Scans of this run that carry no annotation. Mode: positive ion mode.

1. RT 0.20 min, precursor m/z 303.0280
peak_mz:
158.926; 176.933; 198.934; 214.918; 216.952; 218.944; 218.980; 224.947; 229.939; 232.926; 234.961; 236.958; 250.936; 254.931; 257.044; 261.012; 264.036; 276.942
norm. int.:
73; 117; 87; 210; 220; 98; 161; 112; 79; 397; 248; 201; 999; 142; 76; 90; 82; 106

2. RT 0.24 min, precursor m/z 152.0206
peak_mz:
76.071; 77.076; 90.973; 110.070; 130.017; 138.034; 152.020
norm. int.:
999; 62; 52; 40; 62; 56; 408

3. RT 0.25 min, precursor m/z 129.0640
peak_mz:
83.060; 84.061; 84.078; 85.083; 111.004; 111.042; 129.064
norm. int.:
218; 52; 93; 30; 51; 73; 999

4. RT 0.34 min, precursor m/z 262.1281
peak_mz:
85.024; 98.980; 100.075; 166.055; 179.979; 182.996; 191.034; 198.001; 203.052; 203.098; 209.003; 212.990; 216.032; 217.072; 225.079; 229.024; 241.040; 262.132
norm. int.:
123; 97; 64; 64; 54; 59; 64; 66; 88; 59; 54; 66; 54; 69; 62; 54; 64; 999

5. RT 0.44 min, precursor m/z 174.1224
peak_mz:
112.075; 127.070; 139.002; 146.029; 147.060; 154.940; 174.124
norm. int.:
42; 40; 123; 45; 45; 64; 999

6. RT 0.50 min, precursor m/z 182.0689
peak_mz:
90.941; 113.963; 124.012; 126.027; 128.043; 130.963; 139.961; 141.957; 150.050; 152.002; 155.054; 157.973; 159.008; 159.967; 164.073; 166.077; 168.067; 176.946
norm. int.:
149; 190; 198; 173; 165; 215; 157; 314; 281; 239; 999; 157; 182; 718; 173; 239; 215; 264

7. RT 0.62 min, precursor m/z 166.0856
peak_mz:
110.033; 120.078; 121.081; 131.048; 149.057; 166.085
norm. int.:
20; 999; 65; 30; 61; 396

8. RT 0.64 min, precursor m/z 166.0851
peak_mz:
107.046; 110.033; 120.078; 121.084; 131.049; 149.056; 166.085
norm. int.:
23; 24; 999; 27; 39; 36; 634

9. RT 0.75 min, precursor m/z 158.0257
peak_mz:
78.994; 90.942; 96.997; 106.989; 116.971; 125.009; 128.945; 133.952; 139.007; 139.075; 140.073; 141.048; 142.095; 146.013; 146.956; 158.025
norm. int.:
50; 46; 64; 117; 87; 65; 37; 42; 50; 37; 135; 48; 42; 54; 98; 999

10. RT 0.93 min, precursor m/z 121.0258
peak_mz:
78.981; 96.991; 121.026
norm. int.:
46; 46; 999

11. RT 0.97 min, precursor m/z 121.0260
peak_mz:
78.982; 80.015; 92.066; 121.026
norm. int.:
27; 18; 20; 999

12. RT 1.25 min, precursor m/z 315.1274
peak_mz:
105.032; 149.059; 150.060; 163.974; 181.086; 182.094; 216.885; 218.043; 231.031; 232.988; 244.975; 250.918; 269.081; 270.887; 295.034; 309.015; 313.175
norm. int.:
134; 999; 197; 70; 47; 70; 42; 63; 47; 45; 47; 73; 49; 38; 52; 87; 38

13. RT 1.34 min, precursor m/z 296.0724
peak_mz:
88.036; 130.047; 156.964; 167.026; 229.941; 270.926; 278.962; 281.021; 296.069
norm. int.:
137; 252; 96; 999; 62; 48; 48; 72; 171

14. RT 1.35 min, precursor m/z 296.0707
peak_mz:
84.035; 130.045; 167.026; 168.031; 169.022; 236.073; 266.980; 272.000; 276.896; 280.052; 284.072
norm. int.:
60; 295; 999; 162; 51; 57; 81; 60; 51; 51; 78

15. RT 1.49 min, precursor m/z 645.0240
peak_mz:
134.056; 284.843; 410.394; 451.051; 504.850; 523.920; 580.135; 580.981; 618.797; 641.173
norm. int.:
531; 749; 749; 999; 687; 500; 812; 593; 656; 500

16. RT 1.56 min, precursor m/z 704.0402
peak_mz:
234.974; 252.120; 352.868; 365.141; 406.914; 473.779; 644.008; 645.005; 646.012; 658.992
norm. int.:
56; 38; 38; 43; 43; 56; 999; 158; 59; 41

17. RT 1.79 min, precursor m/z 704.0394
peak_mz:
84.078; 344.947; 368.963; 432.984; 470.002; 504.007; 567.794; 585.753; 586.841; 588.745; 592.943; 593.963; 624.795; 629.777; 644.019; 645.017; 646.006; 646.136
norm. int.:
72; 70; 43; 48; 41; 41; 43; 41; 61; 74; 48; 39; 43; 39; 999; 235; 106; 52

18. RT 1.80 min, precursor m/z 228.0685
peak_mz:
86.093; 122.058; 127.108; 139.006; 139.078; 141.956; 150.054; 151.038; 151.059; 163.937; 168.948; 181.064; 183.028; 186.961; 198.075; 207.055; 216.981; 228.069
norm. int.:
22; 21; 28; 24; 32; 40; 109; 26; 29; 24; 26; 38; 22; 33; 165; 24; 34; 999

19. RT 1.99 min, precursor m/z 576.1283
peak_mz:
105.032; 174.020; 180.062; 192.032; 210.043; 218.022; 228.048; 236.023; 254.033; 255.036; 327.105; 345.115; 371.091; 397.072; 398.076; 415.082; 416.086; 417.086
norm. int.:
46; 96; 132; 81; 91; 41; 53; 103; 187; 41; 62; 57; 54; 549; 116; 999; 206; 60

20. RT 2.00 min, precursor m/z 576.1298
peak_mz:
174.023; 180.066; 192.034; 210.042; 218.014; 236.021; 254.033; 272.041; 309.089; 327.103; 345.115; 371.091; 397.072; 398.073; 399.077; 415.082; 416.083; 417.083
norm. int.:
46; 68; 90; 71; 54; 121; 122; 25; 25; 104; 54; 34; 393; 138; 28; 999; 157; 45

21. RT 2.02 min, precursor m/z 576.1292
peak_mz:
180.064; 192.032; 210.044; 218.011; 236.023; 237.029; 254.035; 327.105; 328.100; 345.109; 371.085; 371.111; 397.072; 398.078; 415.081; 416.087; 417.077; 438.092
norm. int.:
74; 64; 22; 29; 86; 22; 84; 51; 21; 34; 33; 25; 474; 105; 999; 199; 39; 21

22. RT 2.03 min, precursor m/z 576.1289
peak_mz:
152.068; 180.063; 192.034; 204.089; 210.047; 218.011; 228.059; 236.025; 254.035; 327.100; 353.080; 354.092; 367.173; 397.071; 398.077; 415.082; 416.085; 417.093
norm. int.:
23; 88; 81; 32; 49; 61; 31; 58; 150; 30; 40; 48; 24; 395; 75; 999; 206; 53

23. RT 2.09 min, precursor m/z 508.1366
peak_mz:
135.054; 136.054; 136.074; 151.094; 168.094; 169.110; 188.956; 198.059; 199.058; 304.938; 308.856; 311.091; 312.050; 330.095; 336.122; 361.065; 500.221; 508.140
norm. int.:
85; 61; 180; 378; 101; 115; 47; 999; 74; 65; 63; 106; 54; 103; 50; 50; 77; 180

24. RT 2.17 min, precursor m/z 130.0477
peak_mz:
83.058; 84.040; 85.045; 111.076; 111.968; 130.048
norm. int.:
32; 464; 20; 17; 19; 999

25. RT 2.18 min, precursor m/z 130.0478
peak_mz:
84.041; 113.952; 130.047
norm. int.:
546; 20; 999

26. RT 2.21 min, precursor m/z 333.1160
peak_mz:
149.056; 150.060; 195.085; 221.027; 225.068; 227.056; 243.108; 247.036; 251.027; 263.094; 271.094; 275.110; 276.118; 291.113; 314.130; 323.127; 331.117; 333.114
norm. int.:
484; 35; 45; 31; 41; 28; 35; 38; 38; 28; 28; 108; 30; 31; 27; 31; 47; 999

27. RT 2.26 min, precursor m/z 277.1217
peak_mz:
84.079; 87.042; 112.072; 126.090; 130.087; 145.058; 154.068; 172.093; 179.006; 199.110; 201.114; 213.910; 218.102; 229.948; 230.183; 242.111; 259.108; 277.124
norm. int.:
57; 64; 176; 126; 357; 62; 138; 999; 69; 200; 62; 67; 83; 112; 59; 67; 250; 314

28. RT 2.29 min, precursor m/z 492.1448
peak_mz:
150.090; 182.063; 185.056; 186.981; 231.041; 259.947; 283.125; 313.083; 316.111; 317.112; 318.099; 357.026; 364.934; 434.096; 438.148; 460.189; 490.138; 492.142
norm. int.:
37; 159; 41; 38; 41; 45; 49; 65; 650; 249; 53; 46; 46; 46; 65; 38; 41; 999

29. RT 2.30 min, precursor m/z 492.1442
peak_mz:
138.091; 157.100; 166.015; 182.063; 226.052; 283.124; 316.111; 316.146; 317.107; 318.116; 337.069; 337.103; 366.041; 406.916; 407.966; 475.136; 489.099; 492.142
norm. int.:
39; 45; 41; 77; 36; 38; 214; 57; 96; 41; 38; 141; 50; 38; 52; 38; 71; 999

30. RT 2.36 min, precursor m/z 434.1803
peak_mz:
145.016; 157.061; 171.114; 199.111; 200.115; 202.125; 214.973; 227.108; 233.099; 240.136; 258.148; 259.132; 260.148; 333.067; 348.082; 358.057; 389.890; 434.181
norm. int.:
12; 48; 14; 158; 48; 16; 18; 13; 15; 12; 157; 13; 13; 12; 12; 14; 13; 999

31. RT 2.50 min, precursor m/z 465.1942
peak_mz:
117.061; 119.086; 238.886; 273.183; 288.196; 289.069; 290.996; 293.173; 332.918; 340.870; 356.437; 383.018; 404.011; 406.026; 407.196; 421.237; 439.838; 465.194
norm. int.:
27; 31; 28; 44; 27; 47; 36; 70; 25; 39; 27; 27; 35; 31; 107; 27; 47; 999

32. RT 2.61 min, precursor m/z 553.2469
peak_mz:
180.064; 182.061; 193.114; 198.074; 208.005; 259.142; 314.852; 316.123; 355.037; 356.098; 358.096; 385.142; 404.064; 435.076; 438.234; 453.082; 533.781; 553.248
norm. int.:
45; 61; 65; 65; 55; 51; 51; 71; 44; 55; 87; 61; 247; 87; 59; 69; 61; 999

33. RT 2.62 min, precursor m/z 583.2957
peak_mz:
132.101; 147.062; 187.116; 205.143; 289.106; 306.886; 316.946; 353.956; 399.077; 409.169; 433.048; 441.084; 477.229; 486.414; 523.061; 525.297; 581.262; 583.293
norm. int.:
27; 31; 25; 25; 28; 25; 30; 27; 25; 33; 25; 27; 29; 26; 29; 50; 27; 999

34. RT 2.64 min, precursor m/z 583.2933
peak_mz:
130.046; 152.084; 193.123; 313.137; 315.168; 337.674; 338.114; 388.165; 404.097; 405.215; 418.953; 422.486; 438.079; 463.772; 484.749; 566.908; 581.107; 583.290
norm. int.:
48; 46; 72; 44; 48; 76; 125; 88; 46; 48; 44; 72; 104; 51; 48; 48; 58; 999

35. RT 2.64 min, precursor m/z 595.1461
peak_mz:
103.037; 133.084; 279.133; 303.130; 337.140; 339.154; 340.159; 360.101; 417.103; 513.174; 515.185; 516.192; 517.202; 538.003; 539.264; 575.284; 592.314; 593.317
norm. int.:
274; 141; 141; 292; 336; 999; 164; 137; 451; 292; 579; 327; 195; 181; 270; 150; 451; 230

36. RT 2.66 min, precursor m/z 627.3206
peak_mz:
133.083; 189.054; 220.124; 246.973; 274.146; 404.847; 415.965; 447.049; 449.035; 450.174; 451.183; 452.194; 569.304; 623.032; 623.971; 624.037; 625.027; 627.320
norm. int.:
45; 39; 30; 28; 151; 34; 34; 33; 74; 99; 40; 31; 68; 89; 46; 609; 136; 999

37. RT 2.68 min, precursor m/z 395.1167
peak_mz:
121.061; 133.062; 147.080; 148.081; 149.058; 171.115; 201.126; 213.022; 215.107; 229.016; 245.036; 276.898; 297.145; 337.102; 377.106; 377.183; 377.336; 378.118
norm. int.:
357; 935; 442; 241; 999; 119; 143; 109; 99; 235; 160; 109; 184; 642; 323; 126; 102; 309

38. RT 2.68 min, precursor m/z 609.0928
peak_mz:
207.030; 221.043; 239.060; 301.011; 304.998; 319.135; 335.096; 337.137; 353.107; 433.062; 434.068; 435.057; 451.075; 452.071; 453.068; 513.178; 529.152; 609.091
norm. int.:
72; 58; 71; 51; 93; 58; 69; 64; 69; 999; 295; 104; 436; 71; 152; 99; 80; 410

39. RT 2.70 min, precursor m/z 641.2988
peak_mz:
159.113; 173.098; 232.091; 276.130; 313.151; 337.107; 444.262; 535.145; 544.328; 556.822; 576.203; 582.049; 602.023; 632.352; 638.020; 638.362; 638.706; 641.303
norm. int.:
154; 124; 375; 107; 178; 127; 121; 97; 97; 131; 97; 94; 198; 168; 325; 647; 205; 999

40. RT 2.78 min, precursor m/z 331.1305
peak_mz:
149.056; 180.046; 188.122; 215.014; 230.135; 247.155; 258.125; 266.903; 267.127; 272.144; 273.158; 283.132; 298.148; 301.091; 315.101; 316.100; 329.118; 331.130
norm. int.:
105; 13; 11; 10; 19; 9; 9; 11; 10; 13; 11; 31; 19; 10; 13; 24; 14; 999

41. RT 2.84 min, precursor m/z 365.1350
peak_mz:
107.045; 150.089; 152.090; 168.051; 168.103; 184.095; 197.045; 214.056; 214.127; 224.055; 232.996; 282.109; 285.049; 295.074; 298.145; 332.195; 342.984; 365.135
norm. int.:
89; 122; 258; 86; 65; 83; 71; 74; 86; 71; 74; 74; 77; 77; 119; 95; 65; 999

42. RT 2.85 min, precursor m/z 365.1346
peak_mz:
123.076; 153.092; 160.120; 166.094; 176.918; 180.999; 184.088; 198.042; 214.051; 215.053; 221.959; 224.075; 273.075; 276.116; 286.154; 299.161; 301.149; 365.135
norm. int.:
78; 93; 75; 162; 68; 72; 65; 215; 190; 100; 72; 103; 93; 78; 68; 75; 90; 999

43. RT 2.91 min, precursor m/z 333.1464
peak_mz:
132.047; 149.057; 150.071; 168.107; 174.110; 182.065; 224.137; 259.131; 263.955; 281.121; 284.132; 288.974; 289.104; 300.172; 316.111; 331.132; 331.218; 333.146
norm. int.:
39; 258; 45; 89; 44; 138; 45; 63; 45; 53; 53; 48; 45; 44; 87; 999; 110; 162

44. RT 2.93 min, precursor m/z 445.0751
peak_mz:
136.079; 151.093; 166.035; 177.112; 181.961; 182.063; 187.074; 197.113; 253.177; 274.110; 285.099; 285.144; 295.083; 300.168; 301.168; 365.118; 366.118; 367.117
norm. int.:
67; 67; 60; 58; 58; 999; 78; 58; 163; 78; 58; 216; 58; 337; 65; 457; 100; 82

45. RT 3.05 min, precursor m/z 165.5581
peak_mz:
84.955; 93.066; 126.063; 128.096; 143.040; 143.990; 148.074; 149.098
norm. int.:
542; 542; 457; 599; 599; 771; 999; 542

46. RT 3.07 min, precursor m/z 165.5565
peak_mz:
126.075; 128.046; 137.051; 143.067; 151.040; 154.043; 156.052; 157.050
norm. int.:
461; 615; 871; 435; 717; 794; 999; 666

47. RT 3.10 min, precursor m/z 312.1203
peak_mz:
85.023; 86.037; 93.061; 110.087; 144.100; 149.058; 149.091; 194.093; 194.858; 223.065; 251.129; 271.111; 271.980; 273.005; 277.153; 295.102; 310.202; 312.120
norm. int.:
388; 64; 70; 53; 95; 106; 66; 79; 74; 55; 176; 61; 59; 70; 100; 91; 999; 814

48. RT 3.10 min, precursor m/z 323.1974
peak_mz:
95.045; 119.083; 159.078; 196.073; 219.145; 241.154; 244.104; 245.051; 261.123; 269.995; 277.091; 285.685; 287.227; 293.070; 295.190; 310.084; 321.167; 323.197
norm. int.:
76; 72; 127; 113; 96; 93; 113; 134; 82; 86; 79; 82; 79; 103; 110; 89; 110; 999

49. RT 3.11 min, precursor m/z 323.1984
peak_mz:
135.119; 167.091; 168.947; 171.069; 193.967; 198.910; 206.096; 213.121; 222.901; 227.141; 231.063; 231.115; 263.114; 266.043; 287.224; 298.906; 317.035; 323.198
norm. int.:
68; 66; 45; 43; 52; 64; 79; 157; 68; 170; 41; 52; 52; 57; 84; 39; 36; 999

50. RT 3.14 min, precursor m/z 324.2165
peak_mz:
85.026; 119.064; 119.083; 121.097; 144.103; 145.100; 146.101; 162.988; 171.072; 217.120; 220.984; 237.105; 255.069; 265.009; 300.126; 305.184; 308.233; 324.218
norm. int.:
40; 31; 108; 146; 53; 115; 50; 33; 32; 58; 44; 32; 51; 32; 32; 42; 31; 999

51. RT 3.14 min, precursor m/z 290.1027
peak_mz:
77.004; 115.045; 121.100; 143.047; 166.118; 171.043; 173.061; 201.055; 202.056; 203.062; 235.087; 238.086; 247.007; 255.207; 258.104; 262.913; 271.845; 288.208
norm. int.:
41; 43; 31; 34; 47; 103; 52; 999; 158; 34; 43; 37; 37; 49; 41; 27; 28; 35

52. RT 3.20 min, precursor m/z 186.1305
peak_mz:
75.023; 97.043; 107.045; 145.100; 163.114; 163.937; 164.112; 181.123; 186.133
norm. int.:
49; 62; 81; 144; 999; 81; 118; 189; 111

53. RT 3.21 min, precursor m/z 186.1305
peak_mz:
75.021; 121.064; 123.138; 127.091; 128.948; 145.105; 145.128; 147.054; 161.967; 163.002; 163.113; 181.126; 186.127
norm. int.:
53; 56; 43; 196; 48; 107; 43; 61; 46; 92; 999; 320; 147

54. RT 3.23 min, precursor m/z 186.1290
peak_mz:
75.021; 121.064; 127.090; 139.108; 144.994; 145.083; 145.102; 153.052; 163.003; 163.114; 164.119; 181.121; 181.948; 183.134; 186.129
norm. int.:
54; 34; 50; 48; 36; 40; 203; 50; 36; 999; 113; 165; 66; 46; 109

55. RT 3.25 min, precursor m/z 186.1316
peak_mz:
75.028; 90.034; 100.057; 127.090; 130.068; 138.055; 145.101; 145.993; 163.114; 164.108; 167.094; 181.123; 181.977; 186.131
norm. int.:
107; 53; 75; 258; 88; 63; 116; 82; 999; 82; 85; 160; 79; 229

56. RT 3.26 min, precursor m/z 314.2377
peak_mz:
81.067; 85.025; 130.050; 149.058; 150.065; 195.039; 197.135; 208.067; 229.085; 232.981; 255.163; 269.080; 274.997; 278.968; 286.147; 297.057; 297.132; 312.214
norm. int.:
52; 128; 54; 999; 262; 49; 38; 51; 56; 80; 39; 46; 36; 36; 62; 38; 42; 149

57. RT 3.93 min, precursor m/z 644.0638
peak_mz:
98.983; 164.927; 281.063; 328.988; 337.105; 406.890; 440.760; 509.860; 536.849; 538.750; 539.769; 544.798; 546.798; 571.919; 573.927; 607.603; 641.002; 641.121
norm. int.:
885; 628; 885; 885; 999; 628; 742; 800; 742; 685; 771; 828; 628; 685; 828; 657; 685; 600

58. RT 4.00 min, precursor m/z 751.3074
peak_mz:
129.056; 337.104; 407.050; 436.195; 437.194; 438.138; 438.193; 439.189; 516.846; 597.006; 645.047; 646.003; 647.121; 687.016; 691.940; 705.964; 731.133; 732.057
norm. int.:
135; 98; 49; 66; 999; 49; 238; 120; 47; 47; 49; 56; 56; 52; 47; 47; 61; 86

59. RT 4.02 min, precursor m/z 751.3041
peak_mz:
204.931; 258.989; 275.828; 334.966; 392.878; 437.193; 438.198; 442.788; 587.980; 610.206; 624.060; 629.020; 642.988; 656.981; 663.989; 689.024; 702.058; 704.921
norm. int.:
70; 74; 61; 80; 95; 999; 224; 80; 64; 61; 116; 61; 95; 70; 58; 67; 55; 61

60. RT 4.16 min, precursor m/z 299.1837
peak_mz:
216.966; 232.987; 239.083; 253.173; 261.127; 269.948; 272.191; 275.254; 284.174; 299.184
norm. int.:
92; 55; 75; 52; 49; 95; 63; 103; 75; 999

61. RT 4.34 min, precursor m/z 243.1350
peak_mz:
160.970; 163.072; 178.975; 186.109; 206.977; 213.129; 219.000; 231.999; 238.912; 243.137
norm. int.:
52; 49; 124; 78; 55; 49; 81; 92; 63; 999

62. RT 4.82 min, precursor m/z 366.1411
peak_mz:
80.946; 194.995; 195.112; 204.072; 259.104; 295.096; 305.986; 312.139; 366.140
norm. int.:
976; 522; 454; 477; 431; 500; 363; 568; 999

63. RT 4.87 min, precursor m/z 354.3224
peak_mz:
76.999; 99.061; 101.091; 154.136; 184.032; 258.998; 291.243; 308.003; 313.294; 314.292; 318.230; 331.303; 332.205; 332.303; 333.232; 338.143; 349.284; 349.315
norm. int.:
56; 53; 81; 59; 75; 59; 47; 45; 56; 134; 70; 999; 53; 248; 61; 75; 53; 64

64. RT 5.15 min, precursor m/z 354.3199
peak_mz:
75.021; 89.040; 95.014; 101.043; 103.069; 111.078; 111.115; 117.070; 147.087; 155.122; 313.293; 314.298; 331.303; 332.305; 333.270; 338.343; 349.312; 354.321
norm. int.:
114; 80; 140; 54; 57; 60; 62; 88; 78; 91; 189; 106; 999; 217; 57; 267; 153; 577

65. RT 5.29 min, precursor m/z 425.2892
peak_mz:
193.079; 212.975; 218.984; 251.906; 295.032; 295.117; 326.904; 336.325; 361.960; 383.010; 385.174; 421.212; 425.288
norm. int.:
78; 49; 46; 54; 81; 62; 51; 49; 49; 51; 57; 51; 999

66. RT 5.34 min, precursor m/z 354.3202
peak_mz:
77.002; 97.098; 107.049; 113.077; 117.070; 131.082; 151.034; 281.215; 288.988; 295.260; 295.285; 296.287; 313.293; 329.955; 331.302; 332.308; 349.315; 354.321
norm. int.:
83; 77; 89; 114; 80; 111; 92; 65; 71; 65; 68; 135; 301; 80; 999; 191; 74; 387

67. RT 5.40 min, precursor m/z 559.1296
peak_mz:
223.070; 224.062; 225.042; 225.064; 238.062; 326.912; 329.174; 337.109; 362.920; 371.097; 373.108; 375.082; 475.521; 517.002; 525.932; 556.526; 557.323; 559.131
norm. int.:
31; 71; 51; 70; 40; 36; 30; 52; 29; 36; 134; 27; 34; 29; 30; 38; 67; 999

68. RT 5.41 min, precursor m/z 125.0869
peak_mz:
84.062; 97.073; 116.972; 125.085
norm. int.:
130; 168; 191; 999

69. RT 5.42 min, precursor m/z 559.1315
peak_mz:
224.067; 225.041; 225.062; 227.040; 285.007; 298.121; 301.058; 341.027; 356.069; 357.067; 359.068; 371.103; 373.098; 374.098; 375.091; 512.472; 556.265; 559.131
norm. int.:
26; 40; 24; 16; 13; 14; 17; 14; 22; 54; 18; 30; 41; 34; 21; 14; 16; 999

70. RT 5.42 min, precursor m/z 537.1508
peak_mz:
223.066; 225.040; 225.084; 265.036; 266.997; 282.044; 285.010; 286.020; 297.084; 299.062; 355.069; 356.066; 357.069; 371.100; 372.089; 373.091; 477.012; 505.109
norm. int.:
451; 87; 74; 72; 77; 91; 292; 83; 89; 246; 949; 99; 99; 999; 97; 201; 87; 83

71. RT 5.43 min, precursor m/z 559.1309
peak_mz:
205.117; 223.058; 223.068; 224.065; 225.048; 298.084; 301.057; 354.870; 356.066; 357.074; 358.066; 359.060; 372.105; 373.102; 498.293; 518.187; 557.333; 559.129
norm. int.:
19; 23; 30; 32; 42; 32; 28; 21; 19; 54; 23; 19; 25; 55; 20; 19; 19; 999

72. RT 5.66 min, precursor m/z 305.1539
peak_mz:
133.932; 149.954; 186.905; 246.088; 262.828; 262.891; 265.986; 280.906; 282.900; 287.120; 303.149
norm. int.:
540; 340; 320; 360; 999; 400; 500; 459; 540; 639; 459

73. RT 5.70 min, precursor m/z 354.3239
peak_mz:
77.002; 79.018; 80.938; 95.011; 100.065; 127.097; 131.054; 131.084; 147.082; 189.005; 195.089; 202.026; 258.248; 313.296; 314.301; 331.303; 332.310; 354.319
norm. int.:
87; 71; 85; 156; 71; 66; 66; 309; 119; 69; 77; 66; 69; 206; 100; 999; 190; 497

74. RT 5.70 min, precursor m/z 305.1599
peak_mz:
80.944; 167.989; 205.124; 218.899; 240.881; 252.906; 254.900; 262.886; 264.886; 302.989; 305.160
norm. int.:
82; 71; 116; 75; 61; 54; 71; 82; 75; 65; 999

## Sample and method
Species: Homo sapiens
Acquired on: maXis
Material: urine
Clinical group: healthy
Project: DrugMetabolism
